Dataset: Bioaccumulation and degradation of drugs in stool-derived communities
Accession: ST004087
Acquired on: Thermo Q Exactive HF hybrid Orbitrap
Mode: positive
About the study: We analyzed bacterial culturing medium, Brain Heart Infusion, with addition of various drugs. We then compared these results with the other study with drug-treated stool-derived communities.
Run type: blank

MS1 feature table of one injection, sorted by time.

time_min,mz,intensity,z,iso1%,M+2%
3.39,232.114,5.2e4,-,-,-
3.39,345.185,2.9e4,-,-,-
3.40,170.027,6.2e4,-,-,-
3.40,149.071,5.5e4,-,-,-
3.40,171.138,5.0e4,-,-,-
3.40,229.199,4.7e4,-,-,-
3.40,154.123,4.6e4,-,-,-
3.40,82.066,3.9e4,-,-,-
3.40,141.004,3.9e4,-,-,-
3.41,214.102,4.5e5,-,-,-
3.41,132.110,6.0e4,-,-,-
3.41,153.066,4.8e4,-,-,-
3.41,137.107,4.4e4,-,-,-
3.41,108.081,3.8e4,-,-,-
3.42,132.075,7.6e4,-,-,-
3.42,113.108,6.8e4,-,-,-
3.42,165.137,5.3e4,-,-,-
3.42,99.044,4.5e4,-,-,-
3.42,121.032,3.7e4,-,-,-
3.42,104.071,8.8e5,1,7,-
3.42,242.983,2.7e5,-,-,-
3.42,109.076,2.3e5,-,-,-
3.42,303.884,1.2e5,-,-,-
3.42,130.159,5.9e4,-,-,-
3.42,212.165,4.5e4,-,-,-
3.43,61.040,9.3e5,-,-,-
3.43,214.080,3.8e5,-,-,-
3.43,188.128,6.3e4,-,-,-
3.43,363.172,5.8e4,-,-,-
3.43,227.139,5.8e4,-,-,-
3.43,213.077,5.3e4,-,-,-
3.43,392.884,5.1e4,-,-,-
3.43,145.069,4.7e4,-,-,-
3.43,86.111,4.7e4,-,-,-
3.43,244.191,4.4e4,-,-,-
3.43,406.329,4.0e4,-,-,-
3.44,196.180,1.4e5,-,-,-
3.44,211.941,5.8e4,-,-,-
3.44,196.156,5.2e4,-,-,-
3.44,223.097,5.0e4,-,-,-
